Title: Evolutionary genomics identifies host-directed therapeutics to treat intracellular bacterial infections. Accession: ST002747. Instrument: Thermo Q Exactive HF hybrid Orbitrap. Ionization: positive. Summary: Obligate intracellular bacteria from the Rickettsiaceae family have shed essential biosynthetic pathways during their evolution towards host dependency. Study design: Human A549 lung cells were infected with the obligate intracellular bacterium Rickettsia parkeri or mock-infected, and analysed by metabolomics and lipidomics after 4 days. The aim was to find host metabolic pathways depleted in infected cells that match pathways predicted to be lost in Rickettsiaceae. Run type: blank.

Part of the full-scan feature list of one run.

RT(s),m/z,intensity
123,462.354,9.1e4
123,666.435,1.9e5
124,392.313,9.6e4
125,416.374,1.9e5
125,862.647,1.4e5
125,415.389,1.3e5
125,463.131,8.4e4
125,376.174,9.3e4
126,428.373,3.1e5
126,510.322,2.0e5
126,431.183,2.9e5
126,496.306,1.6e5
127,818.621,2.1e5
127,374.303,5.7e5
127,397.379,4.5e5
127,453.442,2.9e5
127,379.361,1.4e5
127,396.359,1.1e5
128,439.426,3.6e5
128,335.295,8.9e4
128,410.374,2.5e5
128,378.358,5.8e5
128,311.256,5.6e5
128,289.274,4.7e5
128,380.277,1.3e5
129,403.353,2.6e5
129,306.300,2.1e5
129,774.594,2.6e5
129,334.303,1.4e5
130,497.424,2.5e5
130,354.192,1.1e5
131,730.568,3.1e5
132,416.373,1.3e5
132,536.389,7.8e4
132,687.545,1.6e5
132,731.572,1.4e5
132,535.400,7.7e4
133,514.376,8.9e4
133,513.388,8.0e4
133,492.363,1.5e5
134,470.350,2.0e5
134,724.599,1.2e5
134,445.400,8.2e4
134,403.353,4.5e5
134,686.542,4.0e5
134,380.277,2.1e5
134,416.349,1.2e5
135,637.494,5.0e5
135,453.398,1.9e5
135,402.333,7.7e4
135,738.615,9.3e4
135,491.374,9.2e4
135,682.553,1.1e5
135,300.290,8.5e4
135,448.337,1.6e5
135,878.640,1.3e5
137,834.615,2.2e5
137,510.401,9.3e4
137,399.308,8.3e4
137,309.326,1.5e5
137,642.515,5.1e5
137,790.589,3.4e5
137,289.274,2.1e5
137,386.363,1.4e5
137,466.374,9.7e4
138,876.663,1.1e5
138,746.563,5.0e5
139,643.519,2.0e5
139,468.441,9.2e4
139,426.394,1.2e5
139,422.348,8.0e4
139,381.337,1.1e5
140,666.434,3.7e5
141,352.321,1.6e5
141,314.284,1.2e5
141,500.431,7.8e4
142,832.636,1.5e5
142,358.368,2.5e5
142,598.489,5.8e5
142,391.342,1.2e5
143,621.506,8.4e4
144,456.405,1.2e5
144,635.521,9.6e4
144,403.353,3.8e5
144,380.277,1.4e5
144,445.400,8.0e4
145,416.349,9.4e4
145,299.258,1.4e5
145,407.256,3.7e5
145,512.372,3.4e5
145,526.388,2.7e5
145,447.249,2.2e5
145,788.610,1.8e5
145,425.267,1.7e5
145,483.320,8.3e4
145,328.285,8.1e4
146,470.325,4.8e5
146,422.384,2.4e5
146,443.335,9.8e4
146,403.306,8.4e4
146,377.326,2.4e5
146,650.440,2.2e5
146,421.353,1.5e5
146,461.359,1.3e5
146,399.308,1.1e5
146,504.426,9.7e4
146,434.348,9.2e4
146,448.364,5.2e5
146,554.463,5.1e5
146,490.411,1.8e5
147,256.264,1.3e5
148,429.369,9.1e4
149,744.584,2.2e5
152,700.558,2.4e5
153,374.363,8.1e4
153,510.437,3.3e5
154,270.316,1.7e5
155,335.125,8.6e4
155,429.369,7.6e4
156,676.455,8.5e4
156,409.201,2.1e5
156,543.398,7.9e4
156,496.306,1.2e5
156,390.337,9.6e4
156,510.322,8.2e4
157,668.348,3.9e5
157,656.531,2.7e5
157,695.359,1.3e5
157,659.288,3.0e5
157,521.385,1.3e5
158,710.395,2.2e5
158,681.344,1.4e5
158,499.372,1.3e5
158,697.361,9.7e4
158,660.291,9.1e4
159,477.358,1.4e5
160,650.484,7.8e4
160,394.187,4.9e5
160,400.397,1.8e5
160,455.346,1.4e5
160,282.279,1.2e5
160,892.656,1.0e5
161,889.090,9.2e4
161,912.166,8.5e4
161,467.413,7.9e4
161,464.334,3.1e5
161,848.630,1.9e5
161,884.135,1.1e5
161,461.360,1.1e5
162,478.350,2.4e5
162,612.505,2.5e5
162,804.604,2.9e5
162,526.483,7.8e4
163,484.436,1.1e5
163,301.794,7.6e4
163,398.375,1.5e5
163,613.509,1.0e5
164,760.579,5.2e5
164,441.442,4.1e5
164,412.390,4.1e5
164,455.457,2.9e5
164,311.294,1.9e5
164,802.626,9.9e4
164,385.379,9.6e4
164,427.426,8.4e4
165,325.272,8.1e4
167,433.366,8.7e4
167,370.368,2.0e5
168,758.600,1.3e5
169,386.363,4.9e5
170,846.652,8.3e4
170,568.478,2.6e5
171,666.552,4.7e5
171,479.394,1.1e5
171,524.452,2.4e5
171,501.376,1.0e5
171,457.329,8.0e4
171,714.573,1.2e5
172,522.473,1.0e5
172,435.368,3.0e5
172,457.350,1.8e5
172,480.426,3.5e5
173,413.324,3.0e5
173,325.358,3.0e5
173,398.363,2.1e5
173,478.447,2.0e5
173,436.400,5.0e5
173,492.462,8.7e4
174,386.326,1.2e5
174,392.374,2.6e5
174,347.316,4.2e5
174,369.298,2.3e5
174,926.181,1.2e5
174,903.105,1.1e5
174,434.421,9.9e4
174,898.150,1.3e5
174,434.346,8.0e4
175,415.043,4.9e5
175,472.436,1.6e5
175,325.271,8.9e4
175,464.316,2.6e5
175,478.332,1.5e5
175,303.289,9.6e4
175,444.405,1.8e5
175,449.360,1.6e5
176,256.227,1.2e5
176,402.358,3.1e5
177,554.176,4.0e5
177,670.547,1.5e5
177,371.101,1.4e5
177,582.208,1.2e5
177,493.286,1.2e5
177,550.406,9.5e4
177,286.238,8.6e4
177,732.550,8.0e4
178,270.243,3.7e5
178,368.316,2.8e5
178,386.326,2.0e5
178,793.627,1.8e5
178,221.175,1.7e5
178,771.645,1.6e5
178,269.211,1.3e5
178,229.180,1.2e5
178,528.392,1.1e5
178,352.321,1.1e5
178,222.183,7.9e4
178,350.305,7.7e4
178,266.173,4.1e5
178,362.303,3.3e5
178,406.293,2.3e5
178,301.790,2.0e5
178,249.254,1.3e5
178,535.466,1.1e5
179,301.795,1.2e5
179,521.451,1.1e5
179,506.380,1.7e5
180,484.366,1.5e5
180,655.283,7.7e4
180,904.695,9.0e4
181,906.672,1.3e5
181,462.353,1.9e5
181,670.511,8.7e4
182,862.647,2.4e5
182,388.394,2.3e5
182,626.485,1.1e5
182,626.520,9.4e4
182,468.370,8.8e4
182,251.186,7.7e4
183,559.396,4.4e5
183,818.621,4.2e5
183,588.448,4.1e5
183,523.325,4.0e5
183,602.463,2.9e5
183,532.385,9.8e4
183,545.381,9.2e4
183,381.300,8.2e4
183,582.458,1.7e5
183,256.227,1.1e5
183,872.632,8.5e4
183,774.594,5.5e5
184,655.283,1.2e5
184,828.605,1.1e5
184,466.296,1.1e5
184,912.165,2.5e5
184,627.251,1.8e5
184,940.197,1.7e5
184,917.121,1.5e5
184,953.192,1.0e5
184,395.356,8.7e4
185,784.578,2.0e5
185,538.432,1.7e5
185,799.558,8.1e4
185,494.405,1.8e5
185,777.545,1.1e5
185,316.257,9.0e4
185,266.173,5.0e5
185,271.227,4.4e5
185,362.303,3.7e5
185,740.552,3.7e5
185,287.222,3.7e5
185,480.426,2.5e5
185,221.175,2.3e5
185,227.212,2.2e5
185,793.628,2.0e5
185,755.532,1.7e5
185,270.243,1.5e5
185,615.487,1.4e5
185,368.316,1.4e5
185,227.164,1.4e5
185,386.326,1.1e5
185,771.646,1.1e5
185,340.321,1.1e5
185,294.168,8.8e4
185,229.180,8.7e4
185,245.175,8.2e4
186,301.792,1.6e5
186,412.379,1.3e5
186,450.379,1.3e5
186,493.286,8.2e4
186,696.526,4.4e5
186,733.519,2.9e5
186,343.263,9.6e4
186,455.334,8.0e4
187,711.505,5.2e5
187,328.321,1.5e5
187,440.410,1.3e5
187,542.478,1.0e5
187,652.500,5.3e5
187,738.609,2.9e5
187,524.504,2.4e5
187,510.488,2.3e5
187,468.441,1.2e5
187,557.446,9.9e4
188,381.420,2.6e5
188,356.352,1.4e5
188,490.385,1.2e5
188,962.736,1.2e5
188,414.231,1.2e5
188,608.473,5.3e5
188,582.492,1.0e5
188,1272.897,8.2e4
189,1228.873,1.8e5
189,301.788,1.1e5
189,564.448,4.5e5
189,538.468,1.8e5
189,493.409,1.6e5
189,515.392,8.6e4
190,1184.845,2.3e5
190,513.419,1.4e5
190,301.796,9.3e4
190,746.563,8.0e4
190,494.442,4.1e5
190,1140.821,3.7e5
190,471.366,3.0e5
190,449.384,2.8e5
190,536.488,1.8e5
190,429.405,1.7e5
190,520.422,1.6e5
190,644.495,1.5e5
190,540.499,9.9e4
190,522.473,8.1e4
190,554.514,7.8e4
191,1096.794,5.3e5
191,527.435,2.0e5
191,405.358,4.9e5
191,450.416,4.5e5
191,427.340,4.0e5
191,492.462,3.3e5
191,356.316,2.1e5
191,443.421,1.4e5
191,485.468,1.4e5
191,457.437,1.3e5
191,478.447,1.3e5
191,506.478,1.2e5
192,931.136,1.6e5
192,954.212,9.5e4
192,926.181,1.8e5
192,967.209,1.0e5
192,688.521,1.0e5
192,378.358,5.7e5
192,361.331,3.8e5
192,383.313,2.5e5
192,406.389,2.4e5
192,471.452,1.8e5
192,448.437,1.4e5
192,654.333,1.2e5
193,519.405,2.7e5
193,406.329,2.5e5
193,315.253,3.6e5
193,284.295,2.9e5
193,1020.778,1.2e5
193,596.509,8.6e4
195,447.348,3.3e5
195,473.265,1.2e5
195,498.451,9.9e4
195,442.401,2.8e5
195,562.402,1.4e5
195,459.354,1.4e5
195,488.393,1.0e5
195,526.482,9.5e4
195,341.266,9.4e4
195,659.514,9.0e4
195,412.378,2.5e5
195,493.350,1.6e5
195,516.426,1.1e5
195,377.229,9.9e4
196,697.293,8.7e4
196,767.372,8.1e4
197,671.278,9.1e4
197,544.392,2.9e5
197,810.667,1.5e5
197,558.407,3.2e5
197,457.287,1.7e5
197,1078.820,1.3e5
197,539.478,1.2e5
197,502.345,1.0e5
197,632.207,8.3e4
198,548.427,2.7e5
198,627.251,1.3e5
198,503.407,1.1e5
